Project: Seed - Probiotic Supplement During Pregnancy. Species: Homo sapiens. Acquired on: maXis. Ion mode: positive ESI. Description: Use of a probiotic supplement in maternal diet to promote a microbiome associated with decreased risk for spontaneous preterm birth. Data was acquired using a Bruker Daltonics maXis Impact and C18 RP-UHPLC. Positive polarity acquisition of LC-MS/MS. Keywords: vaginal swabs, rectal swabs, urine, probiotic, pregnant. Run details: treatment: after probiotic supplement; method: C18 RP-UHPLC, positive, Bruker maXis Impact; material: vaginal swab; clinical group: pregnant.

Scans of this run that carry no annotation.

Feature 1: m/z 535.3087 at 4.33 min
73.0264(19)
80.0525(16)
87.0418(13)
89.0574(74)
90.0610(3)
102.0651(35)
111.0707(3)
117.0890(3)
124.0783(28)
131.0679(5)
133.0835(100)
134.0866(7)
144.0743(12)
146.0912(8)
155.0967(7)
159.0991(2)
166.0875(8)
175.0936(3)
177.1094(38)
178.1131(4)
188.1007(4)
210.1135(2)
221.1360(7)

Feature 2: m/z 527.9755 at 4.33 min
73.0262(14)
80.0527(9)
87.0416(10)
89.0575(78)
102.0653(23)
124.0779(32)
131.0672(7)
133.0834(100)
134.0854(7)
144.0743(28)
146.0910(20)
166.0873(12)
168.1048(6)
177.1096(59)
178.1127(6)
188.0993(5)
221.1366(12)
305.1529(6)
349.1809(10)
393.2096(11)
437.2363(15)
479.2515(4)
481.2596(9)
525.2888(12)
525.9501(5)
526.2847(8)

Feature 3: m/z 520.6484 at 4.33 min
58.0433(3)
73.0265(30)
73.0627(2)
80.0526(20)
87.0417(17)
89.0572(90)
90.0608(3)
102.0652(56)
111.0691(2)
113.0598(3)
117.0880(5)
124.0786(27)
131.0681(4)
133.0833(100)
134.0874(9)
144.0731(5)
146.0899(9)
155.0959(7)
159.1009(3)
166.0884(5)
175.0931(4)
177.1096(33)
178.1144(3)
188.1008(2)
196.0864(2)
221.1399(2)

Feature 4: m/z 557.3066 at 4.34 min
89.0571(2)
102.0656(1)
124.0775(1)
133.0834(4)
144.0743(2)
166.0875(2)
177.1097(3)
188.1002(1)
221.1356(1)
233.0682(1)
277.0940(1)
525.2903(1)
555.3011(12)
555.6357(9)
557.3069(100)

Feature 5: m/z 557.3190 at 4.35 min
73.0263(10)
80.0523(10)
87.0418(9)
89.0576(80)
102.0651(23)
124.0781(26)
131.0681(6)
133.0835(100)
134.0867(9)
144.0744(32)
146.0916(14)
166.0876(16)
168.1047(6)
177.1097(57)
188.1009(7)
221.1363(15)
305.1557(5)
349.1816(9)
393.2090(12)
437.2353(14)
481.2603(12)
525.2874(12)
555.3013(27)
555.6376(20)

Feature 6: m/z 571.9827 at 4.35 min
89.0576(1)
133.0834(2)
144.0746(1)
166.0873(1)
177.1097(1)
233.0676(1)
569.9769(10)
570.3115(8)
571.9827(100)

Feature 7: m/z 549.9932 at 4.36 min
73.0265(18)
80.0527(16)
87.0420(14)
89.0574(76)
90.0612(3)
102.0654(38)
111.0704(4)
115.0740(2)
117.0880(3)
124.0782(29)
131.0673(5)
133.0835(100)
134.0865(6)
144.0742(11)
146.0912(10)
155.0959(8)
166.0874(7)
175.0947(3)
177.1098(36)
178.1133(3)
188.1012(4)
210.1139(3)
221.1355(6)

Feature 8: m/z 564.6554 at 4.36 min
87.0422(6)
89.0574(56)
102.0656(10)
124.0783(12)
131.0663(7)
133.0835(100)
134.0867(7)
144.0744(54)
146.0911(6)
155.0963(7)
166.0874(38)
177.1096(66)
188.1008(21)
210.1137(12)
221.1361(16)
232.1265(8)

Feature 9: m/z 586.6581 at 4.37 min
89.0576(1)
133.0834(2)
144.0743(1)
166.0876(1)
177.1095(1)
188.1006(1)
584.6520(8)
584.9869(7)
586.6581(100)

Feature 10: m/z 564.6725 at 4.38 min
73.0264(16)
80.0525(16)
87.0421(12)
89.0577(71)
90.0606(3)
102.0651(39)
111.0711(3)
115.0737(2)
117.0886(3)
124.0782(34)
131.0688(7)
133.0836(100)
134.0862(6)
144.0743(10)
146.0905(12)
155.0966(8)
159.0984(3)
166.0873(7)
175.0933(3)
177.1097(35)
178.1131(4)
188.1010(5)
210.1135(2)
221.1363(7)

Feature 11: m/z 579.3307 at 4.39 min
73.0265(9)
80.0525(10)
87.0421(8)
89.0576(58)
102.0652(22)
111.0702(4)
124.0782(25)
131.0666(5)
133.0835(100)
134.0867(6)
144.0743(25)
146.0918(9)
155.0964(9)
166.0879(20)
175.0936(3)
177.1097(46)
178.1136(4)
188.1003(10)
210.1143(6)
221.1365(9)
232.1274(3)
265.1625(3)
375.1973(3)

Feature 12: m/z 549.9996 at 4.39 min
73.0275(22)
80.0526(15)
87.0415(15)
89.0572(76)
90.0588(8)
102.0654(49)
111.0686(5)
113.0572(4)
117.0906(5)
124.0779(26)
131.0696(6)
133.0839(100)
134.0864(6)
137.0631(4)
144.0734(8)
146.0918(10)
155.0992(9)
159.1012(4)
166.0852(6)
175.0875(6)
177.1099(29)
178.1140(4)
221.1342(5)
233.0698(5)
337.0988(3)
453.7357(3)
524.2610(4)
528.6270(4)
548.2703(8)

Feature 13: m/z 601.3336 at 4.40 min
89.0574(2)
133.0835(4)
144.0742(2)
166.0877(1)
177.1096(2)
188.1003(1)
221.1359(1)
599.3273(7)
599.6617(6)
601.3333(100)

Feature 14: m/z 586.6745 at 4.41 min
73.0263(9)
80.0524(9)
87.0422(8)
89.0574(68)
102.0652(26)
117.0882(5)
124.0779(25)
131.0678(8)
133.0835(100)
134.0861(8)
144.0745(34)
146.0916(14)
166.0875(18)
168.1046(8)
177.1098(52)
188.1005(10)
221.1361(15)
349.1795(10)
393.2079(12)
437.2351(12)
481.2613(10)
525.2862(10)
569.3149(8)
584.6536(15)
584.9874(12)

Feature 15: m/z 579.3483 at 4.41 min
73.0261(16)
80.0522(15)
87.0421(11)
89.0574(71)
90.0605(4)
102.0652(37)
111.0704(2)
113.0590(2)
115.0726(2)
117.0892(5)
124.0781(35)
131.0673(6)
133.0835(100)
134.0856(5)
144.0739(10)
146.0909(12)
155.0961(9)
159.1001(2)
166.0878(7)
175.0938(3)
177.1095(38)
178.1115(5)
188.1007(4)
221.1363(6)

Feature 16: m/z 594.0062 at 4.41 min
73.0265(12)
80.0522(12)
87.0419(12)
89.0573(66)
90.0608(4)
102.0651(31)
111.0699(3)
113.0582(2)
115.0724(2)
117.0887(4)
124.0781(29)
131.0677(6)
133.0833(100)
134.0864(6)
144.0744(17)
146.0913(11)
155.0966(10)
166.0873(12)
168.1044(2)
175.0942(4)
177.1095(37)
178.1130(4)
188.1003(6)
210.1134(3)
221.1361(9)
232.1260(3)

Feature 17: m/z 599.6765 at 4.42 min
73.0261(8)
80.0525(8)
87.0420(8)
89.0575(59)
102.0651(15)
124.0780(24)
131.0682(6)
133.0834(100)
134.0874(6)
144.0744(28)
146.0909(15)
155.0960(5)
166.0872(19)
168.1043(5)
177.1097(50)
178.1126(5)
188.1008(8)
221.1353(14)
305.1566(5)
349.1813(8)
393.2081(9)
437.2340(9)
481.2624(10)
525.2885(7)
569.3138(7)

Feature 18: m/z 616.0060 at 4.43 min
73.0256(1)
87.0412(1)
89.0568(10)
102.0644(3)
124.0766(3)
131.0662(1)
133.0822(16)
134.0858(1)
144.0731(6)
146.0897(3)
166.0858(4)
177.1082(9)
188.0994(2)
210.1113(1)
221.1343(3)
349.1797(1)
393.2039(2)
437.2311(1)
481.2544(1)
525.2825(1)
569.3088(1)
613.3347(1)
613.9971(7)
614.3335(6)
616.0032(100)

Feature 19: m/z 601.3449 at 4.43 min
73.0259(8)
80.0517(12)
87.0407(7)
89.0565(70)
90.0601(5)
102.0644(23)
124.0769(23)
131.0665(5)
133.0820(100)
134.0862(5)
144.0731(26)
146.0899(12)
155.0945(5)
166.0864(20)
168.1033(7)
175.0934(4)
177.1082(43)
178.1104(5)
188.0987(9)
190.1163(5)
221.1348(13)
349.1775(7)
393.2029(8)
437.2314(8)
481.2537(8)
525.2841(7)
569.3068(6)
599.3199(13)
599.6559(12)

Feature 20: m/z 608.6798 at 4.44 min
73.0254(14)
80.0516(16)
87.0407(12)
89.0566(73)
90.0600(4)
102.0640(35)
111.0691(4)
113.0566(4)
115.0714(3)
117.0876(5)
124.0769(36)
131.0660(8)
133.0821(100)
134.0848(7)
144.0729(17)
146.0894(12)
155.0949(13)
159.0968(3)
166.0858(12)
168.1026(3)
175.0921(4)
177.1082(45)
178.1106(4)
188.0993(9)
210.1124(5)
221.1340(8)
232.1241(3)
606.3228(2)

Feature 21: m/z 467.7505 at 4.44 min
73.0246(29)
80.0520(22)
87.0396(14)
89.0565(97)
102.0647(27)
124.0770(42)
133.0820(100)
134.0843(11)
137.0577(14)
139.0479(17)
144.0730(23)
146.0894(14)
152.0558(17)
166.0865(19)
168.1022(10)
174.0687(21)
177.1088(65)
178.9970(10)
189.0386(10)
196.0816(16)
218.0929(14)
221.1332(13)
233.0636(19)
261.1040(13)
277.0909(13)
349.1793(11)
393.2062(10)
437.2249(14)
466.2457(15)

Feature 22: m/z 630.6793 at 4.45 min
73.0247(8)
80.0502(9)
87.0389(8)
89.0549(71)
102.0625(20)
124.0754(25)
131.0633(7)
133.0794(100)
134.0832(5)
144.0702(34)
146.0875(17)
155.0922(6)
166.0829(21)
168.0993(6)
177.1045(58)
178.1076(5)
188.0947(9)
221.1301(16)
349.1728(8)
393.1975(10)
437.2206(9)
481.2461(9)
525.2719(7)
569.2958(6)
613.3217(6)
628.6600(24)
628.9973(18)

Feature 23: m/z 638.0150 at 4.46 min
89.0545(65)
102.0619(7)
124.0733(8)
133.0794(100)
144.0703(66)
166.0826(53)
177.1046(68)
178.1073(7)
188.0953(33)
210.1067(18)
221.1293(24)
232.1214(16)
254.1317(7)
419.2127(7)
635.3256(12)
635.6607(9)

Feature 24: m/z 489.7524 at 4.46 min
89.0550(41)
102.0629(17)
124.0746(20)
133.0793(71)
144.0699(42)
166.0829(24)
174.0658(16)
177.1043(41)
188.0945(9)
189.0353(13)
196.0771(12)
218.0876(11)
221.1296(17)
233.0611(30)
240.1025(14)
277.0875(19)
349.1728(12)
437.2200(10)
481.2437(14)
488.2477(51)
489.7517(100)

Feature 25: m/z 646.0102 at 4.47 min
73.0241(3)
80.0504(4)
87.0395(5)
89.0549(30)
102.0620(9)
124.0749(9)
133.0795(54)
134.0829(4)
144.0701(21)
146.0867(8)
155.0915(3)
166.0830(12)
168.0992(6)
177.1043(25)
188.0950(8)
199.0847(2)
221.1293(8)
265.1537(2)
349.1716(4)
393.1978(4)
437.2213(4)
479.2289(3)
481.2472(4)
525.2717(4)
569.2969(2)
613.3234(5)
643.3340(10)
643.6706(13)
644.0009(10)
644.3416(3)
646.0106(100)

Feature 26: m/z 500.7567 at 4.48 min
89.0542(38)
102.0623(9)
124.0741(7)
133.0786(48)
144.0688(21)
145.0103(7)
166.0823(20)
174.0639(13)
177.1032(40)
188.0943(7)
189.0357(10)
196.0778(7)
218.0889(8)
221.1291(9)
233.0592(20)
277.0845(9)
437.2151(8)
499.2506(35)
500.7544(100)

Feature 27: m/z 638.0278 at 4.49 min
73.0240(13)
80.0497(13)
87.0392(14)
89.0546(66)
90.0577(5)
102.0622(41)
111.0667(7)
117.0843(5)
124.0737(29)
131.0640(8)
133.0789(100)
134.0816(9)
144.0701(16)
146.0864(8)
155.0917(15)
166.0821(9)
175.0879(3)
177.1033(53)
178.1063(3)
188.0951(6)
210.1076(4)
221.1292(9)
232.1189(3)
243.1391(3)
265.1514(4)
635.3218(4)
635.6609(3)

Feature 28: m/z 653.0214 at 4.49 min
73.0242(10)
73.0609(3)
80.0498(14)
87.0386(11)
89.0545(60)
102.0616(35)
117.0846(5)
124.0741(26)
131.0634(7)
133.0789(100)
134.0814(6)
144.0693(20)
146.0860(11)
155.0916(15)
166.0819(19)
168.0994(4)
175.0851(4)
177.1032(44)
188.0922(6)
210.1075(6)
221.1284(9)
232.1185(3)
265.1544(3)
337.0922(4)
649.9965(5)
650.3329(4)

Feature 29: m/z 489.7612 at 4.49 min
58.0366(4)
73.0248(30)
80.0488(19)
87.0390(25)
89.0544(95)
90.0577(6)
102.0619(51)
115.0689(4)
117.0855(7)
124.0735(31)
131.0629(7)
133.0790(100)
134.0816(10)
139.0440(4)
144.0683(18)
146.0867(11)
155.0914(10)
166.0804(8)
174.0655(6)
177.1036(31)
190.1119(5)
196.0777(6)
212.1251(4)
221.1281(7)
233.0598(7)
277.0865(5)
393.1921(4)
437.2154(4)
481.2441(8)
488.2397(9)

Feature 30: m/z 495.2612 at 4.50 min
73.0238(28)
80.0497(18)
87.0392(13)
89.0543(71)
102.0619(28)
124.0741(22)
131.0632(13)
133.0788(100)
139.0449(6)
144.0704(29)
146.0851(17)
166.0825(17)
177.1034(49)
188.0949(12)
189.0312(6)
196.0806(6)
218.0866(10)
221.1272(15)
233.0592(7)
305.1469(6)
331.1600(6)
347.1572(6)
349.1691(9)
393.1965(15)
437.2175(13)
481.2425(8)

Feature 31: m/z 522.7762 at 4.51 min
89.0558(7)
133.0801(7)
144.0706(6)
145.0130(3)
160.0411(3)
166.0844(4)
177.1055(7)
188.0977(3)
189.0370(5)
207.0464(3)
233.0623(11)
277.0888(7)
284.1296(3)
520.0203(4)
520.2609(2)
521.2714(27)
522.7748(100)

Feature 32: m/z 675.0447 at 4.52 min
80.0506(12)
87.0393(6)
89.0564(61)
90.0584(5)
102.0634(22)
124.0752(21)
133.0811(100)
134.0841(6)
144.0717(49)
146.0885(16)
155.0931(6)
166.0851(25)
168.1016(8)
175.0927(6)
177.1062(62)
188.0979(12)
190.1145(11)
210.1104(7)
221.1325(13)
232.1229(6)
265.1567(6)
349.1738(6)
393.2028(11)
437.2303(9)
479.2247(5)
481.2526(8)
507.2681(5)
525.2764(5)
569.2954(6)
657.3441(8)
672.6906(21)
673.0254(20)
673.3619(7)

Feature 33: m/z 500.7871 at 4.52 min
73.0252(5)
80.0509(4)
87.0404(4)
89.0557(21)
102.0630(10)
124.0749(7)
131.0655(3)
133.0801(22)
146.0886(3)
177.1055(7)
221.1295(2)
261.1023(100)
262.1054(17)
263.1056(3)

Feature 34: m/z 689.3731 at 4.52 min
80.0513(3)
87.0400(3)
89.0554(16)
102.0627(5)
117.0851(2)
122.0586(2)
124.0763(7)
131.0648(2)
133.0806(29)
134.0833(2)
144.0717(9)
146.0887(4)
155.0914(2)
159.0959(1)
166.0833(7)
168.0999(2)
177.1058(18)
178.1093(2)
188.0975(5)
210.1082(2)
221.1319(5)
287.1390(2)
375.1886(1)
393.1996(3)
435.2135(1)
437.2219(3)
481.2582(2)
551.2971(1)
569.3033(2)
570.3049(1)
613.3267(1)
657.3529(1)
687.3638(7)
687.7009(7)
689.3726(100)

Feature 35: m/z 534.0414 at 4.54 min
73.0258(11)
87.0419(9)
89.0568(72)
102.0640(20)
124.0770(25)
133.0822(100)
144.0729(48)
146.0899(20)
166.0860(30)
174.0691(10)
177.1079(75)
188.0984(18)
221.1335(15)
233.0665(11)
277.0915(9)
393.2056(15)
437.2295(10)
481.2542(14)
525.2809(14)
532.2842(23)
532.5323(25)
534.0394(100)

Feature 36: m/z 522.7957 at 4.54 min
73.0262(30)
80.0517(21)
87.0408(14)
89.0568(79)
102.0643(33)
113.0562(4)
115.0721(6)
124.0776(40)
131.0657(3)
133.0824(100)
134.0857(4)
144.0726(14)
146.0892(8)
155.0964(5)
166.0860(8)
168.1032(4)
177.1084(35)
188.0997(4)
196.0825(4)
199.0910(4)
221.1342(9)
233.0639(4)
262.1201(4)
265.1631(4)
393.2058(6)
481.2540(4)
521.2828(6)

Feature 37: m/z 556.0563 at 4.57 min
73.0275(6)
89.0571(50)
90.0602(6)
102.0642(13)
124.0780(13)
133.0833(75)
144.0736(32)
146.0911(11)
166.0873(21)
174.0692(7)
177.1090(47)
188.1005(12)
221.1359(17)
232.1272(6)
349.1803(7)
437.2329(11)
481.2609(6)
525.2861(8)
554.3020(9)
554.5491(18)
556.0555(100)

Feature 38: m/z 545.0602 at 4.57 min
73.0259(24)
80.0527(12)
87.0422(22)
89.0572(100)
90.0623(5)
102.0650(43)
117.0862(5)
124.0774(32)
133.0830(97)
134.0867(8)
137.0606(4)
144.0733(15)
146.0903(11)
155.0969(5)
166.0872(13)
168.1033(5)
177.1090(45)
178.1113(4)
188.0993(4)
210.1159(5)
221.1350(15)
232.1260(4)
393.2066(5)
481.2513(5)
525.2834(6)
543.2936(9)
543.5453(6)

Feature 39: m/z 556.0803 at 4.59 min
73.0262(22)
80.0526(23)
87.0418(15)
89.0576(87)
90.0603(4)
102.0656(44)
111.0705(5)
113.0573(7)
117.0886(4)
124.0779(32)
131.0676(4)
133.0830(100)
134.0878(10)
144.0749(25)
146.0921(18)
155.0969(9)
166.0883(9)
168.1035(7)
175.0936(5)
177.1096(49)
178.1125(5)
188.1020(5)
221.1379(11)
261.1075(7)
393.2076(4)
554.3040(4)

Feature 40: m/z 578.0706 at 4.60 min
89.0570(20)
102.0644(5)
124.0781(6)
133.0837(35)
144.0743(27)
146.0900(5)
166.0872(16)
177.1094(24)
188.1005(11)
210.1146(4)
221.1359(8)
232.1275(5)
233.0700(4)
261.1080(12)
337.1025(29)
338.1053(6)
437.2343(4)
525.2862(6)
569.3181(5)
576.3146(13)
576.5659(17)
578.0702(100)
